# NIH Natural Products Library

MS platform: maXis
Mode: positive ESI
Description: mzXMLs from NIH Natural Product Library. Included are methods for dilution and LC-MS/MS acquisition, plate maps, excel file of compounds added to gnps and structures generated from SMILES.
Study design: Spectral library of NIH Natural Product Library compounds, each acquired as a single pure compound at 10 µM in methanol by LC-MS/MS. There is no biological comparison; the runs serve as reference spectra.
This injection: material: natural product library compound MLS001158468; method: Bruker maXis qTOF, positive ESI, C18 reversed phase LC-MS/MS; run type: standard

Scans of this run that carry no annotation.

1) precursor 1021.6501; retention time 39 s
943.973  100, 748.698  31, 719.569  27, 810.854  27, 782.576  25, 879.569  25, 945.986  23, 945.096  23, 948.311  21, 603.831  19, 739.658  18, 898.248  18, 743.669  17, 944.992  15, 548.828  15, 753.738  11, 658.756  8, 135.837  4, 734.498  4, 768.230  4, 963.115  4, 993.712  4

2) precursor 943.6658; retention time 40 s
436.283  100, 462.096  78, 475.723  74, 723.744  72, 902.105  66, 757.606  64, 631.820  62, 187.056  59, 444.826  55, 545.997  53, 490.857  50, 705.130  47, 435.834  45, 514.745  45, 594.337  40, 749.727  34, 771.628  33, 750.997  17, 536.023  9

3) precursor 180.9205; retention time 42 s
101.003  100, 127.009  39, 97.961  34, 141.959  30, 95.970  25, 152.951  23, 143.948  22

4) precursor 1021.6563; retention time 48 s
943.985  100, 944.968  63, 402.997  41, 762.776  38, 526.516  34, 496.873  34, 733.150  33, 841.551  31, 107.973  30, 519.489  30, 711.477  30, 116.976  26, 782.726  25, 441.287  22, 453.825  22, 755.789  22, 864.664  21, 514.745  20, 766.893  20, 808.787  20, 1001.936  19, 823.342  17, 546.216  16, 725.727  16, 486.866  12, 946.009  12, 949.587  5

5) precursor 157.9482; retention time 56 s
99.488  100, 135.979  55, 124.998  50, 117.502  39, 101.000  30, 152.401  5

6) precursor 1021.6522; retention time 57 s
943.989  100, 628.797  54, 670.697  47, 519.480  41, 667.860  41, 681.055  36, 923.041  35, 679.955  34, 684.717  34, 137.926  33, 107.963  32, 945.030  31, 945.966  29, 944.971  27, 957.768  27, 750.802  22, 922.987  22, 576.258  21, 807.288  20, 934.049  18, 946.523  15, 138.041  12, 448.541  5

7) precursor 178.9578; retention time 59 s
101.006  100, 130.062  36, 126.157  5

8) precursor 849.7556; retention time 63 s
808.005  100, 684.836  44, 308.908  38, 568.714  33, 603.680  25, 690.703  24, 356.996  22, 464.864  22, 634.976  12, 733.883  10, 551.798  9, 367.046  5

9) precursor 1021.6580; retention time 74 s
943.969  100, 101.008  45, 107.969  45, 167.066  38, 396.875  34, 807.745  34, 773.714  32, 657.668  27, 185.039  27, 930.560  27, 944.087  26, 524.905  25, 614.792  25, 808.611  23, 741.900  22, 945.023  18, 945.977  18, 430.301  16, 925.230  16, 914.444  10, 945.928  10

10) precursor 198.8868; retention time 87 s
138.963  100, 102.933  54, 106.993  40, 156.977  40, 131.973  34, 156.044  33, 120.959  29, 96.941  28

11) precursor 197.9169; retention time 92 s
156.962  100, 158.961  46, 95.909  43, 194.908  43, 145.102  41, 166.958  40, 101.950  38, 105.948  35, 116.937  22, 138.956  22

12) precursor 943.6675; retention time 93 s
389.224  100, 799.682  100, 622.703  93, 638.823  80, 546.755  66, 657.795  56, 452.524  34, 576.555  12

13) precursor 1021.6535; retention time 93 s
943.982  100, 643.787  43, 662.869  42, 663.766  41, 818.597  40, 921.861  37, 943.848  36, 802.769  35, 941.990  32, 703.667  30, 944.052  29, 769.601  28, 693.808  27, 944.992  27, 837.692  26, 916.925  26, 926.768  24, 945.096  17, 952.759  16, 382.297  14, 949.475  9, 633.932  5

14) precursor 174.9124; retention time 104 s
138.952  100, 156.962  63, 116.067  56, 116.977  52

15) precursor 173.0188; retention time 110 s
156.963  100, 120.972  54, 138.949  47, 106.991  46, 120.953  45, 134.944  31

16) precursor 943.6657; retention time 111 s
384.999  100, 857.537  95, 339.137  76, 547.756  56, 544.867  51, 754.618  49, 535.790  44, 802.662  42, 590.660  40, 720.748  40, 337.391  36, 411.923  15, 196.964  9, 310.284  9

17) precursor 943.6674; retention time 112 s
450.794  100, 107.971  96, 534.745  79, 552.733  74, 728.399  72, 600.734  68, 576.773  62, 654.736  51, 709.386  36, 352.692  21, 340.084  11

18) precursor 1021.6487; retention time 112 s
943.976  100, 609.724  42, 946.008  34, 945.005  32, 615.127  25, 871.747  25, 949.359  23, 590.051  21, 672.770  19, 727.626  15, 477.844  14, 348.808  4, 388.123  4

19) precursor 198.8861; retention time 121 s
156.970  100, 147.966  60, 138.954  53, 120.937  49, 174.981  44, 110.011  33, 159.959  33, 162.948  31, 177.213  27, 96.022  12, 161.076  5

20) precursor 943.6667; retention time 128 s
733.624  100, 678.761  98, 911.047  86, 360.264  84, 402.321  78, 605.877  74, 920.581  72, 566.831  68, 480.480  64, 574.223  54, 627.744  54, 714.686  48, 482.926  42, 713.707  42, 623.920  40, 931.264  22, 222.799  20, 360.162  10, 501.727  10

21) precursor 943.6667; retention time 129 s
150.979  100, 630.790  62, 646.679  54, 703.826  54, 652.904  52, 380.183  50, 844.775  46, 507.142  40, 612.657  37, 818.609  37, 617.229  10, 785.616  10

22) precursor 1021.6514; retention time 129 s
944.992  100, 943.972  68, 763.815  43, 134.997  33, 820.107  33, 666.754  31, 949.317  31, 735.717  29, 180.139  27, 497.849  27, 805.677  21, 787.639  18, 549.859  15, 700.777  13, 497.933  10, 189.232  5, 804.254  5

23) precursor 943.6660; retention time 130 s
758.198  100, 145.049  98, 555.760  79, 722.786  75, 641.794  65, 903.021  65, 908.544  62, 492.839  48, 803.802  25, 822.782  19

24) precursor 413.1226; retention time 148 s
289.904  100, 256.882  39, 373.261  31, 381.255  25, 401.914  12, 404.916  9

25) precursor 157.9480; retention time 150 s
133.977  100, 104.958  61, 125.975  61, 106.995  59, 97.955  58, 106.960  51, 124.974  51, 120.942  50, 116.974  49

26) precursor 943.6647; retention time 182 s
95.025  100, 726.923  98, 537.857  93, 477.710  88, 388.879  82, 592.001  82, 691.839  80, 477.897  75, 902.035  75, 917.022  72, 759.580  70, 577.754  57, 732.585  55, 652.234  50, 159.964  25, 234.819  12, 727.390  12

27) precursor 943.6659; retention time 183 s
784.665  100, 606.760  98, 462.867  93, 419.463  90, 559.374  85, 573.275  81, 615.424  71, 667.669  71, 730.641  71, 933.574  66, 677.885  63, 721.748  61, 867.024  61, 695.802  56, 935.588  51, 706.982  49, 736.754  37, 516.870  34, 471.388  12

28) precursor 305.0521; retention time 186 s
198.240  100, 202.860  58, 242.899  58, 133.103  56, 178.984  45

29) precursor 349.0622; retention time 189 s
182.084  100, 184.991  98, 194.925  93, 206.076  91, 121.027  89, 262.064  85, 328.989  85, 342.831  80, 229.986  74, 184.955  70, 155.979  67, 311.949  67, 191.985  65, 189.101  59, 107.036  52, 187.184  52, 123.059  48, 251.902  48, 285.950  24, 221.001  22

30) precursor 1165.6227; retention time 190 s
245.028  100, 943.989  55, 534.930  48, 135.001  40, 946.431  37, 698.940  35, 149.019  35, 291.078  33, 305.135  32, 777.950  32, 606.902  31, 246.020  30, 247.021  30, 754.099  29, 1057.773  28, 672.817  27, 884.670  27, 917.902  27, 944.821  27, 915.642  24, 264.036  23, 594.847  20, 952.674  18, 920.757  14, 901.658  13, 944.974  12, 966.373  12, 1051.566  9

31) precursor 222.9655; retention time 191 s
121.029  100, 135.960  30, 162.035  27, 116.959  26, 145.128  26, 136.074  25, 208.019  25, 107.051  22, 210.011  21, 207.037  19, 140.956  16, 122.030  15, 144.941  4

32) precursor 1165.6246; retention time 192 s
245.023  100, 264.039  44, 911.173  40, 736.776  39, 175.039  36, 246.028  35, 660.775  35, 840.760  31, 545.820  31, 1162.464  31, 943.980  30, 603.905  29, 794.872  27, 469.329  25, 539.011  24, 609.995  23, 245.961  22, 972.706  22, 226.034  21, 610.831  20, 678.585  19, 945.025  19, 872.852  18, 669.908  15, 263.034  15, 982.813  15, 243.026  14, 949.550  14

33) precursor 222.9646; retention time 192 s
175.035  100, 121.030  89, 175.964  54, 191.996  51, 116.931  48, 140.948  45, 122.032  43, 208.020  43, 95.085  42, 118.039  42, 138.961  42, 101.948  41, 162.028  38, 100.990  35, 211.954  28, 162.166  26

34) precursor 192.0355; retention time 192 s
108.085  100, 137.968  89, 150.092  86, 174.094  82, 173.990  79, 134.061  75, 103.954  67, 122.060  63, 106.062  61, 132.076  58, 107.067  54, 160.100  39

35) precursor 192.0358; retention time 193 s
134.058  100, 107.076  61, 149.082  49, 122.069  47, 106.070  44, 134.016  43, 148.080  42, 190.126  42, 150.089  40, 151.109  40, 120.081  38, 164.076  38, 181.072  35, 117.056  33, 109.087  30, 165.069  16, 173.988  16, 181.226  16, 183.136  10

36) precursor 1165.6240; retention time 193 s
245.025  100, 943.990  89, 246.025  55, 451.725  32, 210.144  30, 196.805  30, 232.889  29, 628.438  27, 263.028  26, 241.085  26, 425.009  26, 524.477  24, 838.258  24, 240.091  24, 945.019  24, 461.011  22, 529.837  21, 832.948  20, 107.965  18, 316.160  17, 349.273  17, 727.960  17, 907.075  15, 609.298  12, 647.035  12, 703.082  11, 245.069  10, 246.167  9

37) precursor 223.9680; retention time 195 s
121.028  100, 175.040  33, 208.020  23, 156.975  20, 209.023  18, 122.034  18, 199.987  18, 107.053  17, 184.974  17, 134.981  16, 148.946  13, 99.030  12, 155.967  11, 212.195  6

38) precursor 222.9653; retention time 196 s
121.028  100, 175.039  24, 163.040  20, 133.043  18, 149.026  15, 174.129  15, 120.835  14, 122.033  14, 97.990  13, 120.016  13, 122.054  13, 208.016  12, 177.052  12, 148.017  12, 116.033  11, 128.115  11, 218.886  11, 169.082  10, 141.962  9, 138.959  8, 193.206  6, 176.210  6, 101.952  5, 208.926  4

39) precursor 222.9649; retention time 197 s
121.028  100, 175.038  38, 208.017  25, 154.187  23, 117.934  22, 152.954  22, 162.026  20, 140.960  19, 207.020  19, 221.121  19, 211.138  18, 123.045  17, 156.973  17, 108.068  6

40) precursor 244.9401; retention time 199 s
146.061  100, 188.076  98, 118.066  96, 130.069  93, 132.080  83, 105.942  59, 117.053  57, 160.085  56, 216.037  56, 195.916  53, 176.062  50, 230.931  49, 188.035  48, 160.036  47, 112.953  44, 159.091  44, 119.067  43, 144.077  43, 142.065  42, 170.061  40, 201.092  39, 231.046  39, 138.971  37, 109.097  36, 143.083  34, 184.074  13

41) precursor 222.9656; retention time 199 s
121.028  100, 208.017  51, 175.040  44, 163.060  23, 196.842  19, 174.984  19, 151.040  18, 138.964  17, 179.011  17, 133.029  16, 209.023  15, 194.942  15, 98.939  14, 206.951  14, 123.019  13, 162.035  12, 98.952  11, 214.864  9, 134.944  6, 139.116  5

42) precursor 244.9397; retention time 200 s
159.094  100, 115.058  97, 130.067  87, 103.059  84, 169.963  55, 153.040  53, 188.078  52, 160.112  51, 100.976  47, 142.059  47, 147.062  45, 126.980  44, 118.067  43, 132.083  41, 171.060  37, 133.983  36, 143.074  36, 144.073  36, 146.057  36, 111.051  34, 200.018  32, 204.877  32, 116.054  30, 139.081  30, 133.103  29, 170.059  29, 168.076  17, 144.097  12

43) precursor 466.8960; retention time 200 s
245.027  100, 244.882  50, 246.042  47, 125.154  46, 348.091  46, 246.136  44, 295.184  40, 389.197  40, 130.066  37, 179.014  37, 208.012  35, 407.175  32, 294.835  29, 248.976  26, 226.198  17

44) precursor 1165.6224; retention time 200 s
245.023  100, 943.983  24, 246.027  15, 522.778  12, 654.090  10, 870.808  10, 413.281  10, 573.080  10, 766.612  10, 244.882  10, 692.708  9, 247.013  9, 846.159  9, 218.221  9, 945.010  8, 367.020  8, 774.734  8, 950.188  8, 739.155  8, 852.667  8, 825.708  7, 226.111  7, 846.877  7, 946.033  7, 264.032  7, 850.640  6, 883.049  6, 944.948  6

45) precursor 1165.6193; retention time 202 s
245.024  100, 943.996  20, 246.018  11, 263.046  10, 436.741  9, 514.922  8, 753.258  8, 812.165  8, 190.049  7, 247.022  7, 897.694  7, 515.929  6, 760.930  6, 138.057  6, 610.049  6, 945.042  6, 983.120  6, 760.892  5, 586.759  5, 741.657  5, 763.573  5, 843.718  5, 806.847  5, 946.003  5, 1007.936  5, 264.991  4, 455.107  4, 847.874  4

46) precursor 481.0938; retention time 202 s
153.854  100, 473.248  88, 413.096  83, 156.948  73, 277.996  64, 334.925  59, 295.958  55, 248.816  53, 262.996  53, 436.512  52, 279.980  48, 297.998  44, 385.980  44, 261.001  38, 291.102  31, 404.352  20, 220.251  16, 234.798  8

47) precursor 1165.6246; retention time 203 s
245.023  100, 108.066  14, 833.867  13, 772.658  13, 943.992  13, 250.111  12, 711.254  12, 247.061  11, 280.730  11, 657.771  10, 246.027  10, 936.258  10, 371.145  10, 307.103  9, 1013.384  9, 779.217  9, 973.185  9, 247.008  8, 134.994  8, 295.136  8, 243.999  8, 865.770  8, 881.766  7, 944.999  7, 1092.306  7, 610.747  7, 408.992  6, 945.998  6

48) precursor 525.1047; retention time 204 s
354.267  100, 206.876  89, 217.093  82, 373.938  79, 361.391  74, 319.904  70, 332.369  67, 520.886  63, 343.081  60, 469.325  60, 164.923  56, 298.930  54, 112.041  49, 260.991  47, 317.942  47, 437.219  46, 245.016  44, 187.097  42, 223.024  39

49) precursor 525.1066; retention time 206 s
446.856  100, 150.920  92, 222.119  84, 342.997  82, 263.929  80, 308.038  78, 396.820  71, 523.274  67, 245.022  65, 333.051  63, 446.827  49, 354.886  47, 518.423  43, 370.057  27, 488.277  10

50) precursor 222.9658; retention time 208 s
121.029  100, 208.018  20, 175.041  17, 120.021  10, 162.984  9, 120.964  9, 103.059  9, 124.987  9, 122.032  8, 150.085  7, 153.938  7, 179.968  6, 205.996  6, 210.020  6, 166.815  6, 116.026  6, 167.105  6, 149.019  5, 162.035  5, 113.006  5, 116.926  5, 194.936  5, 101.950  5, 123.019  4, 105.026  4, 177.218  4, 129.969  3

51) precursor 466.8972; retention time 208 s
245.025  100, 246.024  55, 130.071  41, 276.025  40, 247.021  38, 159.088  32, 126.028  31, 248.032  31, 343.757  31, 245.122  30, 115.051  28, 247.120  28, 249.105  26, 336.160  26, 423.238  26, 465.255  26, 263.038  25, 277.054  24, 280.894  23, 269.863  22, 173.817  20, 318.983  20, 245.200  18, 242.096  16
